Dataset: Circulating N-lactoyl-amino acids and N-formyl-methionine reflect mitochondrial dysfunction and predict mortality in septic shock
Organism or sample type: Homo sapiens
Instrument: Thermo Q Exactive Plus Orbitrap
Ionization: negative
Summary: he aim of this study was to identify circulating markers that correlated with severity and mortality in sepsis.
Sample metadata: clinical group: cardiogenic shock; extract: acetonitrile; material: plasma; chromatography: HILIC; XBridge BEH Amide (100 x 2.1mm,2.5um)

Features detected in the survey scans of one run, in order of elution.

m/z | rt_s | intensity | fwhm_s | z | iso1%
204.070 | 224 | 6.5e5 | 5 | - | -
125.991 | 224 | 6.1e5 | 5 | - | -
105.053 | 224 | 6.0e5 | 5 | - | -
249.044 | 224 | 5.7e5 | 5 | - | -
129.056 | 224 | 5.5e5 | 23 | - | -
145.014 | 224 | 5.1e5 | 5 | - | -
93.997 | 224 | 5.1e5 | 5 | - | -
252.063 | 224 | 5.0e5 | 5 | - | -
327.073 | 224 | 4.6e5 | 6 | - | -
288.019 | 224 | 4.2e5 | 5 | - | -
242.997 | 224 | 4.0e5 | 7 | - | -
88.004 | 224 | 3.8e5 | 14 | - | -
129.036 | 224 | 3.7e5 | 5 | - | -
172.062 | 224 | 3.5e5 | 6 | - | -
196.048 | 224 | 3.3e5 | 6 | - | -
278.113 | 224 | 3.2e5 | 6 | - | -
161.082 | 224 | 2.8e5 | 5 | - | -
152.002 | 224 | 2.7e5 | 5 | - | -
85.030 | 224 | 2.4e5 | 21 | - | -
259.075 | 224 | 2.4e5 | 13 | - | -
165.042 | 224 | 2.2e5 | 6 | - | -
103.043 | 224 | 2.2e5 | 5 | - | -
127.015 | 224 | 2.1e5 | 23 | - | -
274.098 | 224 | 2.0e5 | 5 | - | -
74.025 | 224 | 1.8e5 | 26 | - | -
157.087 | 224 | 1.8e5 | 14 | - | -
103.075 | 224 | 1.8e5 | 5 | - | -
217.036 | 224 | 1.8e5 | 5 | - | -
181.018 | 224 | 1.7e5 | 7 | - | -
134.013 | 224 | 1.5e5 | 10 | - | -
139.017 | 224 | 1.4e5 | 5 | - | -
223.098 | 224 | 1.2e5 | 5 | - | -
245.140 | 224 | 1.1e5 | 10 | - | -
174.077 | 224 | 1.1e5 | 16 | - | -
122.976 | 224 | 1.1e5 | 6 | - | -
210.063 | 224 | 1.1e5 | 5 | - | -
591.319 | 224 | 1.0e5 | 7 | - | -
269.176 | 224 | 1.0e5 | 8 | - | -
333.119 | 224 | 9.6e4 | 13 | - | -
247.155 | 224 | 9.4e4 | 5 | - | -
259.130 | 224 | 9.3e4 | 8 | - | -
98.036 | 224 | 9.2e4 | 8 | - | -
145.087 | 224 | 8.6e4 | 8 | - | -
331.104 | 224 | 6.3e4 | 6 | - | -
157.051 | 224 | 6.0e4 | 28 | - | -
132.946 | 224 | 6.0e4 | 35 | - | -
171.066 | 224 | 5.8e4 | 11 | - | -
271.626 | 224 | 5.3e4 | 7 | - | -
115.040 | 225 | 9.2e5 | 8 | - | -
142.051 | 225 | 8.2e5 | 7 | - | -
195.033 | 225 | 7.9e5 | 8 | - | -
197.808 | 225 | 7.8e5 | 5 | - | -
195.811 | 225 | 5.3e5 | 7 | - | -
144.030 | 225 | 4.9e5 | 6 | - | -
187.061 | 225 | 4.7e5 | 6 | - | -
182.950 | 225 | 4.6e5 | 6 | - | -
253.083 | 225 | 4.1e5 | 6 | - | -
158.046 | 225 | 4.1e5 | 7 | - | -
199.805 | 225 | 3.9e5 | 10 | - | -
260.096 | 225 | 3.3e5 | 7 | - | -
111.045 | 225 | 2.8e5 | 6 | - | -
326.088 | 225 | 2.8e5 | 8 | - | -
202.109 | 225 | 2.4e5 | 5 | - | -
277.002 | 225 | 2.2e5 | 8 | - | -
103.036 | 225 | 2.2e5 | 6 | - | -
275.024 | 225 | 1.7e5 | 5 | - | -
152.023 | 225 | 1.6e5 | 11 | - | -
186.114 | 225 | 1.5e5 | 5 | - | -
184.947 | 225 | 1.4e5 | 6 | - | -
118.033 | 225 | 1.4e5 | 5 | - | -
122.025 | 225 | 1.2e5 | 54 | - | -
240.065 | 225 | 1.0e5 | 7 | - | -
281.140 | 225 | 8.3e4 | 5 | - | -
139.051 | 225 | 8.3e4 | 8 | - | -
408.134 | 225 | 7.8e4 | 6 | - | -
302.644 | 225 | 7.2e4 | 11 | - | -
108.020 | 225 | 7.0e4 | 10 | - | -
171.103 | 225 | 6.9e4 | 36 | - | -
116.072 | 225 | 6.8e4 | 7 | - | -
127.040 | 225 | 5.3e4 | 29 | - | -
222.044 | 226 | 5.1e5 | 5 | - | -
239.040 | 226 | 3.5e5 | 5 | - | -
266.104 | 226 | 2.9e5 | 5 | - | -
267.035 | 226 | 2.8e5 | 17 | - | -
330.919 | 226 | 2.5e5 | 6 | - | -
647.309 | 226 | 1.8e5 | 12 | 1 | 40
277.110 | 226 | 1.7e5 | 6 | - | -
112.040 | 226 | 1.6e5 | 8 | - | -
335.162 | 226 | 1.5e5 | 13 | - | -
303.012 | 226 | 1.4e5 | 16 | - | -
359.135 | 226 | 1.3e5 | 11 | - | -
290.645 | 226 | 1.3e5 | 7 | - | -
284.991 | 226 | 1.3e5 | 6 | - | -
100.991 | 226 | 9.4e4 | 5 | - | -
316.660 | 226 | 9.4e4 | 8 | - | -
111.009 | 226 | 6.6e4 | 25 | - | -
257.130 | 226 | 6.5e4 | 12 | - | -
141.031 | 226 | 6.5e4 | 42 | - | -
100.004 | 227 | 8.5e5 | 7 | - | -
305.055 | 227 | 8.4e5 | 7 | 1 | 11
233.084 | 227 | 8.4e5 | 7 | - | -
128.047 | 227 | 5.8e5 | 6 | - | -
207.014 | 227 | 5.1e5 | 11 | - | -
230.023 | 227 | 4.3e5 | 6 | - | -
243.160 | 227 | 4.0e5 | 7 | - | -
495.037 | 227 | 3.9e5 | 6 | - | -
236.103 | 227 | 3.2e5 | 6 | - | -
150.056 | 227 | 2.4e5 | 7 | - | -
497.034 | 227 | 2.1e5 | 6 | - | -
226.024 | 227 | 2.1e5 | 7 | - | -
479.229 | 227 | 1.8e5 | 5 | - | -
232.088 | 227 | 1.7e5 | 7 | - | -
164.023 | 227 | 1.4e5 | 7 | - | -
495.260 | 227 | 1.2e5 | 10 | - | -
206.018 | 227 | 1.2e5 | 8 | - | -
135.066 | 227 | 1.2e5 | 7 | - | -
163.061 | 227 | 1.1e5 | 12 | - | -
293.106 | 227 | 1.0e5 | 7 | - | -
110.036 | 227 | 1.0e5 | 16 | - | -
325.166 | 227 | 8.9e4 | 5 | - | -
303.652 | 227 | 8.7e4 | 11 | - | -
191.056 | 227 | 8.4e4 | 12 | - | -
125.036 | 227 | 7.8e4 | 19 | - | -
228.088 | 227 | 7.4e4 | 5 | - | -
96.960 | 227 | 7.0e4 | 16 | - | -
97.030 | 227 | 6.7e4 | 8 | - | -
291.084 | 227 | 6.3e4 | 6 | - | -
255.114 | 227 | 6.2e4 | 20 | - | -
88.041 | 227 | 5.3e4 | 28 | - | -
217.108 | 228 | 7.6e5 | 6 | - | -
277.145 | 228 | 5.8e5 | 7 | - | -
391.209 | 228 | 5.0e5 | 8 | 1 | 21
345.156 | 228 | 4.7e5 | 6 | - | -
210.932 | 228 | 4.2e5 | 7 | - | -
168.042 | 228 | 4.0e5 | 7 | - | -
232.976 | 228 | 3.5e5 | 5 | - | -
137.987 | 228 | 3.3e5 | 6 | - | -
597.365 | 228 | 3.2e5 | 7 | 1 | 33
283.069 | 228 | 3.0e5 | 7 | - | -
130.087 | 228 | 2.8e5 | 10 | - | -
136.040 | 228 | 2.7e5 | 6 | - | -
303.002 | 228 | 2.3e5 | 6 | - | -
259.013 | 228 | 2.3e5 | 7 | - | -
163.007 | 228 | 2.0e5 | 11 | - | -
500.279 | 228 | 1.9e5 | 8 | - | -
151.040 | 228 | 1.8e5 | 11 | - | -
204.088 | 228 | 1.8e5 | 5 | - | -
631.242 | 228 | 1.6e5 | 6 | - | -
233.155 | 228 | 1.5e5 | 8 | - | -
173.093 | 228 | 1.4e5 | 8 | - | -
209.934 | 228 | 1.4e5 | 5 | - | -
208.062 | 228 | 9.6e4 | 11 | - | -
177.041 | 228 | 9.4e4 | 11 | - | -
313.121 | 228 | 9.3e4 | 13 | - | -
344.157 | 228 | 8.9e4 | 14 | - | -
314.151 | 228 | 7.5e4 | 10 | - | -
227.202 | 228 | 5.4e4 | 37 | - | -
261.089 | 230 | 5.9e5 | 7 | 1 | 16
194.906 | 230 | 5.9e5 | 6 | - | -
162.843 | 230 | 3.9e5 | 10 | - | -
271.130 | 230 | 3.5e5 | 6 | - | -
303.135 | 230 | 2.9e5 | 8 | - | -
160.936 | 230 | 2.1e5 | 6 | - | -
343.995 | 230 | 1.6e5 | 10 | - | -
230.013 | 230 | 1.4e5 | 18 | - | -
309.652 | 230 | 1.1e5 | 7 | - | -
473.276 | 230 | 1.1e5 | 6 | - | -
195.906 | 230 | 1.0e5 | 5 | - | -
214.109 | 230 | 9.1e4 | 6 | - | -
138.890 | 230 | 8.8e4 | 7 | - | -
286.912 | 230 | 8.4e4 | 6 | - | -
153.869 | 230 | 7.0e4 | 12 | - | -
168.832 | 230 | 6.2e4 | 7 | - | -
118.041 | 230 | 5.9e4 | 19 | - | -
330.998 | 230 | 5.8e4 | 5 | - | -
155.046 | 230 | 5.7e4 | 28 | - | -
135.895 | 231 | 9.0e5 | 10 | - | -
96.970 | 231 | 8.5e5 | 21 | - | -
116.929 | 231 | 8.5e5 | 7 | - | -
121.051 | 231 | 7.3e5 | 8 | - | -
197.046 | 231 | 6.9e5 | 8 | 1 | 10
315.042 | 231 | 6.0e5 | 12 | 1 | 11
227.104 | 231 | 5.7e5 | 6 | - | -
201.027 | 231 | 5.4e5 | 11 | 1 | 12
229.120 | 231 | 4.6e5 | 6 | - | -
132.900 | 231 | 4.3e5 | 10 | - | -
220.971 | 231 | 4.2e5 | 10 | - | -
115.015 | 231 | 3.7e5 | 11 | - | -
307.013 | 231 | 3.6e5 | 6 | - | -
319.045 | 231 | 3.5e5 | 7 | - | -
158.021 | 231 | 3.5e5 | 13 | - | -
193.035 | 231 | 3.4e5 | 6 | - | -
164.840 | 231 | 3.2e5 | 11 | - | -
137.892 | 231 | 3.0e5 | 10 | - | -
482.231 | 231 | 2.9e5 | 7 | - | -
265.057 | 231 | 2.8e5 | 5 | - | -
273.146 | 231 | 2.1e5 | 6 | - | -
100.023 | 231 | 2.0e5 | 5 | - | -
222.968 | 231 | 1.8e5 | 10 | - | -
216.051 | 231 | 1.8e5 | 6 | - | -
